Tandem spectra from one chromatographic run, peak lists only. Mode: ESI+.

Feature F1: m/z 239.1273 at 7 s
mzs: [59.0527, 77.0354, 84.0795, 88.1109, 98.9728, 105.0304, 133.0812, 163.0698, 180.9736, 197.0971, 221.1502, 222.1303, 222.1469, 223.1148]
intensities: [10, 8, 7, 5, 6, 45, 5, 100, 11, 15, 14, 7, 6, 5]

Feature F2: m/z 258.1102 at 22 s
mzs: [86.0988, 93.9435, 96.9183, 104.1063, 114.8973, 124.9988, 135.0026, 166.0667, 176.0075, 176.0620, 181.0850, 182.0871, 223.1027, 258.1121]
intensities: [5, 4, 3, 26, 5, 12, 5, 4, 14, 6, 16, 6, 4, 100]

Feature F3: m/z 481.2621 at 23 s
mzs: [136.9395, 202.9678, 218.9426, 234.9168, 284.9713, 300.9459, 316.9202, 317.1119, 382.9495, 398.9254, 481.2584]
intensities: [100, 7, 77, 22, 9, 76, 93, 2, 17, 14, 49]

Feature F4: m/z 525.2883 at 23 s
mzs: [112.8948, 114.8925, 262.9231, 270.8286, 278.8970, 284.9706, 292.8767, 300.9439, 360.8985, 360.9598, 426.7671, 426.9249, 442.9065, 525.2831]
intensities: [6, 16, 13, 4, 32, 5, 7, 5, 6, 8, 5, 4, 26, 100]

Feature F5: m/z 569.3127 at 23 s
mzs: [112.8950, 114.8927, 166.9503, 218.9390, 292.8744, 294.8764, 306.9118, 307.0135, 389.0141, 404.9879, 471.0075, 471.0296, 486.9804, 508.9498]
intensities: [24, 19, 18, 17, 22, 21, 29, 100, 20, 18, 28, 29, 22, 19]

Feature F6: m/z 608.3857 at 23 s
mzs: [112.8956, 136.9391, 270.8240, 292.8782, 294.8719, 346.9371, 443.9141, 510.2549, 510.2754, 510.7662, 510.9569, 526.2179, 526.2339, 608.3876]
intensities: [57, 39, 37, 53, 52, 43, 41, 38, 55, 50, 38, 45, 69, 100]

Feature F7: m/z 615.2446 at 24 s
mzs: [112.8976, 136.9385, 234.9178, 276.8978, 286.9680, 292.8757, 294.8723, 434.8362, 450.8243, 450.9758, 516.8398, 532.8048, 597.2275, 615.2419]
intensities: [16, 10, 13, 11, 13, 18, 18, 20, 14, 22, 23, 15, 26, 100]

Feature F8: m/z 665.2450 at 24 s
mzs: [112.8935, 136.9375, 218.9395, 234.9174, 276.9053, 292.8751, 294.8710, 302.9396, 316.9222, 318.9272, 466.9548, 566.9047, 582.9143, 605.2200]
intensities: [48, 58, 47, 40, 44, 100, 43, 49, 61, 46, 60, 50, 52, 66]

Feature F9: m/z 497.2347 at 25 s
mzs: [136.9396, 218.9425, 234.9170, 300.9458, 316.9206, 332.8929, 398.9230, 414.8983, 497.2348]
intensities: [62, 48, 31, 21, 69, 16, 25, 6, 100]

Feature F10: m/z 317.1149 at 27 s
mzs: [136.9397, 218.9426, 234.9164, 317.1143]
intensities: [100, 52, 22, 48]

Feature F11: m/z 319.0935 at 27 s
mzs: [94.9295, 136.9390, 138.9385, 218.9414, 220.8999, 220.9409, 233.0362, 234.9142, 236.9154, 274.9092, 319.0950]
intensities: [1, 11, 18, 5, 1, 9, 1, 1, 6, 2, 100]

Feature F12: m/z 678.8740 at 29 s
mzs: [176.8759, 292.8777, 316.9208, 400.8929, 416.8869, 425.1184, 496.9099, 498.8941, 520.8521, 580.9310, 618.8298, 618.8533, 618.9200, 643.2034]
intensities: [50, 51, 80, 85, 61, 51, 55, 100, 85, 48, 99, 62, 93, 50]

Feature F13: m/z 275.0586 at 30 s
mzs: [94.9299, 113.9508, 136.9411, 142.0778, 145.0608, 160.0827, 173.1277, 192.9113, 193.1152, 230.0650, 240.1658, 257.1375, 258.0601, 275.0609]
intensities: [8, 3, 2, 2, 4, 10, 3, 3, 5, 6, 2, 15, 27, 100]

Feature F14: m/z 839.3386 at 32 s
mzs: [425.1364, 453.1673, 839.3413]
intensities: [46, 100, 17]

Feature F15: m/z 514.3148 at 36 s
mzs: [83.0876, 100.1130, 119.0874, 135.0853, 234.0427, 281.1339, 415.2103, 438.1953, 454.1709, 456.1877, 479.3442, 497.3606, 497.4056, 514.3144]
intensities: [1, 10, 5, 1, 1, 1, 10, 1, 5, 1, 1, 1, 1, 100]

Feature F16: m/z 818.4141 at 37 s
mzs: [119.0858, 135.0811, 281.1375, 387.1797, 404.2040, 415.2113, 432.2373, 818.4044]
intensities: [9, 3, 5, 26, 17, 100, 57, 52]

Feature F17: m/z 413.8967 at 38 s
mzs: [88.1140, 119.0871, 133.0682, 251.0089, 263.1289, 397.0435, 397.2052]
intensities: [40, 100, 57, 56, 69, 56, 14]

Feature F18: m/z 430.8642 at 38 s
mzs: [105.0698, 107.0846, 119.0852, 133.0641, 135.0798, 151.0752, 261.1077, 263.1163, 279.1197, 281.1355, 297.1337, 413.2099, 414.1973, 415.2111]
intensities: [5, 3, 17, 86, 6, 8, 4, 4, 24, 15, 100, 13, 11, 68]

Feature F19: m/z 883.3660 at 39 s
mzs: [437.1913, 453.1642, 469.1605, 469.2131, 883.3712]
intensities: [9, 100, 19, 6, 40]

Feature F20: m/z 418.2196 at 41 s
mzs: [119.0851, 120.0885, 121.0921, 122.0936, 133.0657, 134.0661, 135.0792, 136.0832, 137.0841, 267.1292, 283.1475, 284.1516, 383.2213, 418.2205]
intensities: [35, 35, 11, 2, 1, 1, 4, 4, 2, 1, 2, 2, 1, 100]

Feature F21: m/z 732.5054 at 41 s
mzs: [318.2999, 453.1664, 454.1712, 732.5070]
intensities: [100, 9, 14, 10]

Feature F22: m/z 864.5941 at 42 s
mzs: [119.0852, 297.1367, 298.1325, 415.2165, 416.2175, 417.2253, 432.2132, 432.2430, 433.2408, 448.2444, 449.2140, 449.2599, 453.1620, 453.1841]
intensities: [20, 18, 21, 100, 88, 24, 17, 49, 45, 14, 15, 20, 28, 23]

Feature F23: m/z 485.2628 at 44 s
mzs: [71.0620, 133.0847, 283.1796, 284.1729, 325.0806, 389.3430, 403.3516, 404.3308, 425.1481, 431.3605, 467.3625, 468.3586, 483.7429, 485.2640]
intensities: [24, 1, 1, 1, 1, 1, 1, 1, 1, 1, 1, 1, 1, 100]

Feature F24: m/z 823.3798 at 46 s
mzs: [409.1721, 437.1912, 823.3766]
intensities: [13, 100, 60]

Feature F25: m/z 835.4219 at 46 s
mzs: [287.1436, 421.2168, 437.1896, 453.1689, 835.4181]
intensities: [3, 100, 10, 3, 51]

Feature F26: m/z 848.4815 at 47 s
mzs: [119.0857, 120.0888, 135.0804, 281.1376, 282.1414, 283.1437, 415.2109, 416.2150, 417.2177, 432.2358, 433.2396, 434.2407]
intensities: [14, 5, 4, 6, 5, 2, 68, 100, 65, 21, 35, 24]

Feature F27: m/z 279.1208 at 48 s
mzs: [121.0284, 149.0234, 205.0860]
intensities: [4, 100, 12]

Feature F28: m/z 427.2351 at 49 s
mzs: [59.0633, 159.0791, 367.2803, 374.3115, 391.3191, 409.2883, 409.3097, 410.3098, 410.3384, 427.2384]
intensities: [23, 3, 1, 3, 2, 1, 2, 3, 2, 100]

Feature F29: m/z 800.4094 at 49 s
mzs: [119.0832, 135.0818, 281.1375, 313.1210, 369.1813, 386.2093, 397.2143, 415.2104, 432.2372]
intensities: [10, 3, 6, 16, 47, 30, 4, 100, 30]

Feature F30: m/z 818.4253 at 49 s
mzs: [119.0840, 281.1393, 331.1272, 387.1903, 402.2226, 403.2270, 404.2163, 415.2081, 416.2026, 417.2180, 432.2372, 801.3921, 801.4227, 818.4202]
intensities: [4, 4, 8, 100, 4, 2, 28, 50, 2, 4, 18, 3, 2, 39]

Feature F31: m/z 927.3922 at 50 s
mzs: [379.1125, 437.1814, 437.1957, 453.1596, 454.1760, 455.1658, 512.1148, 513.1147, 513.1328, 513.1783, 513.3418, 513.3621, 867.3681, 927.3823]
intensities: [2, 3, 2, 32, 3, 3, 3, 8, 3, 100, 3, 4, 49, 99]

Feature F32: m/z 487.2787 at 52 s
mzs: [59.0628, 71.0632, 73.0773, 88.1140, 89.1161, 119.0853, 415.2193, 416.2093, 416.3504, 434.3398, 452.3661, 469.3243, 470.3676, 487.2793]
intensities: [11, 1, 1, 2, 1, 2, 1, 1, 1, 1, 1, 3, 1, 100]

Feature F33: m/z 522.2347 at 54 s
mzs: [260.9943, 337.0228, 393.0895, 437.1909, 449.1497, 460.1898, 466.1730, 505.2191, 522.2397]
intensities: [4, 7, 32, 2, 100, 2, 3, 14, 23]

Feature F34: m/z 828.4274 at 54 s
mzs: [119.0852, 159.1136, 263.1277, 397.2010, 414.2289, 415.2128, 415.2426, 432.2440, 437.1949, 438.1896, 444.2585, 828.4293]
intensities: [11, 3, 17, 90, 100, 23, 5, 17, 5, 4, 2, 44]

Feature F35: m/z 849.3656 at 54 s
mzs: [415.2103, 416.2097, 417.2144, 418.2263, 433.2441, 434.2443, 435.1581, 437.1915, 453.1676, 849.3721]
intensities: [2, 8, 6, 4, 3, 4, 100, 26, 14, 27]

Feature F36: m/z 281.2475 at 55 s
mzs: [69.0365, 81.0764, 105.0719, 107.0864, 113.0607, 119.0807, 133.0648, 135.0805, 149.0229, 150.0269, 151.0289, 206.0910, 207.0914, 281.2475]
intensities: [3, 4, 11, 9, 4, 3, 100, 19, 32, 38, 41, 5, 9, 12]

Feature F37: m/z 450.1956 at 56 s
mzs: [83.0513, 107.0832, 119.0868, 119.1083, 135.0838, 299.1031, 337.0246, 393.0951, 394.0898, 414.3458, 432.3562, 433.1776]
intensities: [2, 3, 30, 2, 3, 2, 3, 2, 9, 4, 7, 100]

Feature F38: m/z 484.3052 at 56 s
mzs: [88.1132, 100.1112, 203.1783, 277.2206, 327.1985, 349.2729, 389.3386, 395.3349, 403.3612, 413.3405, 431.3507, 449.3631, 467.3708, 484.3038]
intensities: [30, 1, 1, 1, 1, 1, 4, 2, 14, 11, 24, 16, 23, 100]

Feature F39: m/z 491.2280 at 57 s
mzs: [59.0626, 266.1066, 325.1438, 413.3367, 427.3682, 431.2210, 431.2484, 431.3449, 432.2256, 437.3451, 455.3496, 473.3640, 474.2758, 491.2305]
intensities: [15, 2, 2, 2, 2, 2, 2, 3, 10, 3, 6, 17, 3, 100]

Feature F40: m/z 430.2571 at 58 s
mzs: [88.1133, 115.0723, 119.0907, 120.0886, 133.0651, 225.1915, 251.1264, 261.1216, 279.1255, 349.3138, 395.1772, 395.3109, 413.1970, 430.2531]
intensities: [16, 6, 13, 10, 53, 5, 29, 6, 29, 5, 16, 7, 62, 100]

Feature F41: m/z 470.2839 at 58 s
mzs: [74.0989, 133.0857, 184.0745, 185.0732, 259.2247, 279.2278, 327.2017, 389.3416, 417.3561, 429.1267, 435.3447, 452.3054, 452.3293, 453.3499]
intensities: [14, 15, 17, 14, 10, 13, 12, 25, 18, 19, 28, 22, 14, 100]

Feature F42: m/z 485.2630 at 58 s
mzs: [59.0619, 71.0624, 88.1124, 89.1144, 281.2491, 404.3598, 414.3353, 414.3664, 431.3498, 432.3531, 449.3672, 450.3713, 467.3698, 468.3807]
intensities: [16, 42, 85, 22, 18, 72, 40, 15, 21, 87, 16, 76, 42, 100]

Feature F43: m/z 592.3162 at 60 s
mzs: [88.1110, 133.0947, 178.1221, 178.1340, 274.2688, 314.2501, 367.1722, 495.3917, 512.4141, 516.2921, 532.3415, 557.4442, 590.4830, 592.3218]
intensities: [10, 2, 3, 1, 6, 2, 3, 8, 14, 2, 4, 8, 2, 100]

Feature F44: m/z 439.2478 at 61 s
mzs: [95.0450, 117.0744, 119.0850, 133.0625, 157.0844, 261.1108, 263.1267, 305.1307, 319.1616, 375.3062, 379.1770, 403.3210, 421.3314, 439.2482]
intensities: [4, 5, 100, 13, 5, 65, 5, 4, 8, 5, 8, 9, 14, 99]

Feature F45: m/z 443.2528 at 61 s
mzs: [59.0620, 119.0826, 120.0857, 147.1176, 159.1144, 263.1264, 264.1317, 301.1496, 389.3456, 390.3063, 398.2028, 407.3430, 425.3553, 443.2544]
intensities: [19, 4, 2, 3, 3, 3, 2, 3, 10, 3, 9, 4, 4, 100]

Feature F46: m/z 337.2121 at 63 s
mzs: [59.0630, 105.0737, 119.0890, 129.0654, 133.0641, 144.0885, 157.0968, 159.1148, 187.1097, 279.0847, 279.1002, 319.2772, 337.2127]
intensities: [37, 1, 1, 1, 9, 1, 1, 3, 7, 1, 1, 3, 100]

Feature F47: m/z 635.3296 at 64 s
mzs: [59.0611, 337.1949, 337.2286, 339.1806, 445.2233, 573.1779, 575.2621, 575.3281, 575.3532, 603.4121, 616.1729, 618.1858, 618.4293, 635.3345]
intensities: [3, 3, 2, 2, 2, 5, 3, 2, 12, 3, 2, 10, 7, 100]

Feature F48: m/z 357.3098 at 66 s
mzs: [57.0770, 59.0633, 119.0804, 130.0658, 227.0425, 228.0503, 256.9646, 283.1141, 284.0963, 284.1192, 284.1436, 340.1756, 357.3146]
intensities: [2, 68, 5, 2, 9, 12, 7, 30, 12, 32, 3, 55, 100]

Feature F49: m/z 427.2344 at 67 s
mzs: [59.0622, 88.1104, 119.0853, 120.0844, 133.0673, 185.1352, 410.2022, 427.2370]
intensities: [17, 7, 9, 3, 1, 7, 5, 100]

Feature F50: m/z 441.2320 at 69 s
mzs: [59.0665, 119.0870, 129.0513, 133.0780, 137.1285, 239.1445, 283.1819, 359.1862, 377.3393, 387.3275, 405.3389, 423.3317, 423.3622, 424.3342]
intensities: [53, 87, 16, 8, 16, 11, 17, 26, 20, 10, 100, 14, 7, 53]

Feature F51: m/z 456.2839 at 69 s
mzs: [59.0636, 88.1180, 120.0907, 156.1379, 235.2058, 253.2157, 263.1236, 279.2268, 398.2421, 403.3097, 421.3247, 421.3438, 439.3542, 456.2842]
intensities: [8, 2, 2, 20, 4, 2, 2, 2, 2, 5, 5, 4, 6, 100]

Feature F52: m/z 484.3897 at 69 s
mzs: [88.1124, 184.0718, 279.2314, 291.2353, 327.1982, 355.2493, 389.3413, 403.3578, 413.3380, 421.3662, 431.3504, 449.3632, 467.3692, 484.3848]
intensities: [12, 5, 5, 5, 10, 4, 6, 27, 24, 12, 50, 50, 97, 100]

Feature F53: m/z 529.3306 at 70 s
mzs: [59.0624, 69.0695, 88.1101, 133.0880, 249.1121, 352.2516, 371.2200, 458.3642, 470.2245, 476.3937, 494.3824, 494.3920, 512.3915, 529.3243]
intensities: [7, 1, 2, 1, 1, 2, 2, 2, 3, 3, 5, 5, 22, 100]

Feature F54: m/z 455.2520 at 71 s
mzs: [59.0627, 117.0785, 119.0853, 279.1169, 314.2458, 391.3406, 397.2278, 419.3506, 420.3283, 453.7367, 453.7472, 455.2524]
intensities: [29, 1, 5, 2, 1, 3, 2, 4, 2, 2, 1, 100]

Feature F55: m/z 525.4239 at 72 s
mzs: [59.0638, 59.0745, 71.0605, 111.0886, 119.0931, 133.0645, 355.2175, 405.3183, 447.3628, 482.2399, 507.3773, 508.2822, 508.3840, 525.4227]
intensities: [8, 3, 4, 4, 5, 5, 11, 8, 9, 6, 22, 10, 10, 100]

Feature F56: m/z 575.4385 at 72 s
mzs: [59.0603, 149.0211, 150.0255, 184.0722, 205.0901, 206.0858, 279.1443, 279.1645, 279.2427, 280.1660, 517.3185]
intensities: [19, 42, 13, 7, 21, 34, 9, 62, 9, 100, 72]

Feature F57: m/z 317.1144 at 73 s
mzs: [55.0562, 57.0740, 83.0847, 236.2457, 246.2276, 256.9651, 264.2393, 281.2418, 282.2483, 299.2521, 300.1501, 300.1855, 300.2645, 317.1154]
intensities: [2, 1, 1, 6, 3, 4, 5, 5, 16, 3, 2, 2, 11, 100]

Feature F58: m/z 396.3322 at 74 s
mzs: [89.0628, 117.0958, 118.1237, 133.0822, 133.0908, 239.1473, 273.2484, 287.1133, 361.2583, 361.2864, 361.3253, 379.3001, 379.3400]
intensities: [15, 4, 6, 5, 16, 29, 11, 4, 8, 10, 3, 100, 10]

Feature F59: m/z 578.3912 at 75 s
mzs: [184.0728, 502.3269, 520.3393, 578.3876]
intensities: [13, 5, 100, 18]

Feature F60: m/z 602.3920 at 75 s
mzs: [184.0730, 526.3247, 544.3383, 602.3902]
intensities: [10, 5, 100, 20]

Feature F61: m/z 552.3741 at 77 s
mzs: [104.1075, 184.0710, 476.3150, 494.3218, 517.3835, 535.3940, 552.3737]
intensities: [3, 10, 9, 100, 9, 4, 27]

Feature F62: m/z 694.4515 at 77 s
mzs: [184.0729, 502.3122, 502.3292, 520.3380, 579.5330, 677.3422, 694.4514]
intensities: [8, 2, 3, 100, 16, 4, 75]

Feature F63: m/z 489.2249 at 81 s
mzs: [59.0636, 119.0872, 120.0937, 135.0785, 392.3278, 415.2092, 416.2025, 416.2195, 417.3185, 431.1636, 436.4065, 472.2478, 472.2749, 489.2284]
intensities: [19, 5, 2, 2, 3, 2, 3, 2, 2, 4, 2, 2, 18, 100]

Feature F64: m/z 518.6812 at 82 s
mzs: [86.0975, 146.9803, 257.2465, 313.2737, 459.2460, 516.6658]
intensities: [2, 25, 2, 36, 100, 2]

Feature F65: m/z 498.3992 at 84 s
mzs: [86.0960, 124.9999, 133.0855, 177.1140, 184.0724, 185.0760, 186.0768, 327.2008, 372.9621, 445.3644, 480.3320, 480.3629, 481.3641]
intensities: [3, 4, 3, 4, 100, 46, 35, 9, 2, 2, 11, 2, 9]

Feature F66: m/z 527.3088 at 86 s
mzs: [59.0621, 104.1078, 162.9451, 219.1709, 313.2704, 386.2778, 454.2448, 455.1815, 455.2154, 467.2326, 468.2690, 502.3221, 510.3255, 527.3131]
intensities: [4, 5, 1, 4, 2, 3, 1, 1, 2, 1, 8, 5, 2, 100]

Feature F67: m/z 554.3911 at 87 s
mzs: [184.0725, 478.3286, 496.3396, 554.3915]
intensities: [33, 3, 100, 22]

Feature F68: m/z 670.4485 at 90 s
mzs: [184.0723, 478.3292, 496.3377, 670.4507]
intensities: [10, 5, 100, 77]

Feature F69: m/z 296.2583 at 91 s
mzs: [121.0289, 149.0225, 205.0852, 279.1595, 296.2578]
intensities: [3, 100, 15, 20, 5]

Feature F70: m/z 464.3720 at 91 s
mzs: [163.1528, 205.1555, 223.1703, 387.3195, 387.3290, 401.3404, 411.3204, 429.3412, 447.1520, 447.1722, 447.1858, 447.3413, 447.3754, 464.3679]
intensities: [23, 18, 62, 14, 13, 33, 46, 51, 32, 22, 11, 100, 9, 76]

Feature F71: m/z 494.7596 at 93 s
mzs: [104.1073, 184.0735, 416.3718, 459.3846, 476.3263, 476.3741, 477.2324, 478.3292]
intensities: [27, 100, 7, 28, 7, 71, 7, 29]

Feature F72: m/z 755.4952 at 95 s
mzs: [104.1070, 184.0740, 459.2491, 460.2562, 478.3292, 479.3289, 496.3374, 497.3458, 518.3223, 519.3249, 599.4442, 755.4943]
intensities: [6, 9, 21, 7, 7, 4, 67, 35, 100, 38, 4, 84]

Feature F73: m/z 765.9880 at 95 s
mzs: [459.2472, 518.3203, 765.9841]
intensities: [20, 100, 34]

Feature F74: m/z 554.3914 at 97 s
mzs: [104.1073, 184.0731, 478.3298, 496.3396, 554.3932]
intensities: [2, 11, 7, 100, 15]

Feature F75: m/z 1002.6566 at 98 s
mzs: [459.2522, 478.3294, 496.3396, 518.3235, 534.2928, 991.6742, 992.6687, 999.4319, 1002.6581]
intensities: [1, 1, 9, 4, 1, 38, 1, 1, 100]

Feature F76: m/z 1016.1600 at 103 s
mzs: [104.1066, 496.3253, 496.3441, 518.3204, 519.3284, 520.3247, 544.3336, 768.5058, 991.6533, 991.6796, 992.6884, 1013.6730, 1014.6467, 1016.1661]
intensities: [1, 2, 3, 4, 2, 1, 1, 2, 2, 1, 2, 3, 1, 100]

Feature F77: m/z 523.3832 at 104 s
mzs: [86.0967, 104.1074, 105.1104, 124.9993, 184.0726, 185.0756, 258.1088, 340.2917, 446.2751, 505.3475, 521.6907]
intensities: [3, 20, 6, 5, 100, 29, 2, 5, 3, 62, 5]

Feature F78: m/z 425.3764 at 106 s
mzs: [89.0618, 90.0628, 133.0858, 134.0899, 151.0947, 177.1094, 177.1153, 178.1146, 195.1237, 239.1482, 240.1536, 407.3369, 408.2494, 408.3410]
intensities: [15, 4, 25, 9, 4, 3, 4, 3, 5, 89, 81, 3, 4, 100]

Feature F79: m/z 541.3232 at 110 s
mzs: [184.0742, 219.1747, 263.2392, 281.2491, 317.2638, 321.2198, 339.2926, 457.1935, 483.3578, 483.3790, 504.3401, 505.4406, 506.4183, 523.4410]
intensities: [27, 51, 16, 52, 41, 23, 27, 25, 57, 19, 32, 15, 21, 100]

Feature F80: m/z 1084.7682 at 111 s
mzs: [485.2713, 510.3482, 518.3134, 544.3352, 545.3293, 562.3240, 1084.7809]
intensities: [6, 2, 2, 100, 2, 2, 64]

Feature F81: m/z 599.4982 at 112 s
mzs: [59.0617, 219.1675, 319.1934, 337.2062, 470.2314, 474.2576, 510.3596, 526.2867, 599.4924]
intensities: [8, 4, 100, 2, 5, 2, 4, 12, 84]

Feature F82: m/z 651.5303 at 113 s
mzs: [59.0626, 163.1143, 184.0718, 219.1737, 377.0875, 485.2587, 522.3519, 522.3754, 523.3545, 595.2335, 595.2583, 595.2769, 634.3729, 651.5285]
intensities: [6, 1, 3, 3, 1, 1, 1, 3, 1, 2, 2, 3, 3, 100]

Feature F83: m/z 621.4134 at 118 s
mzs: [123.0860, 184.0635, 184.0780, 511.3738, 561.3475]
intensities: [38, 46, 100, 77, 27]

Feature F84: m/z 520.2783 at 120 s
mzs: [184.0740, 257.0593, 313.1187, 369.1875, 447.1940, 461.2355, 502.3322, 503.2573]
intensities: [7, 2, 19, 3, 35, 2, 4, 100]

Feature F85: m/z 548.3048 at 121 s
mzs: [119.0859, 133.0651, 184.0726, 235.1477, 263.1274, 307.1187, 397.2006, 411.1804, 489.2373, 531.2741, 548.3054]
intensities: [29, 6, 3, 2, 11, 4, 13, 8, 5, 100, 53]

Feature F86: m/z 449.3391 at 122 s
mzs: [59.0622, 179.1436, 279.2258, 289.2159, 347.2971, 389.3408, 403.3492, 403.3702, 413.3385, 413.3680, 431.3208, 431.3431, 431.3677, 433.1607]
intensities: [86, 33, 33, 25, 84, 59, 89, 100, 66, 30, 21, 61, 83, 52]

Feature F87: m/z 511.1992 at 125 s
mzs: [86.0986, 104.1083, 105.1115, 125.0021, 184.0738, 185.0753, 328.2960, 455.1382, 492.3484, 493.3467, 511.1980]
intensities: [2, 9, 2, 3, 41, 11, 1, 29, 5, 20, 100]

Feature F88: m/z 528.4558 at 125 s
mzs: [89.0605, 133.0886, 134.0914, 177.1131, 221.1381, 327.1944, 328.1998, 329.2030, 329.2209, 455.1194, 469.2605, 482.3993, 511.1837, 511.4089]
intensities: [21, 25, 11, 15, 15, 27, 57, 53, 27, 31, 46, 8, 100, 48]

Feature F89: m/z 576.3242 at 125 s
mzs: [88.1134, 119.0851, 133.0638, 263.1273, 307.1203, 397.2029, 411.1814, 531.2740, 574.4973, 576.3272]
intensities: [11, 8, 2, 3, 1, 5, 2, 27, 1, 100]

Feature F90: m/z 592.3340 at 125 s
mzs: [59.0617, 60.0646, 104.1051, 120.0865, 277.2232, 327.2827, 461.3582, 495.0669, 532.3293, 533.2714, 557.4550, 557.4977, 575.4638, 592.3398]
intensities: [6, 1, 1, 1, 2, 1, 2, 3, 5, 5, 16, 1, 7, 100]

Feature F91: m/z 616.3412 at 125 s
mzs: [86.0713, 86.1028, 128.1139, 177.1068, 337.2223, 337.2430, 338.2422, 343.1866, 465.2332, 498.1400, 531.2813, 557.1603, 557.1878, 616.3438]
intensities: [9, 2, 2, 2, 2, 2, 1, 2, 2, 4, 4, 20, 5, 100]

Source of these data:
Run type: pooled QC
Title: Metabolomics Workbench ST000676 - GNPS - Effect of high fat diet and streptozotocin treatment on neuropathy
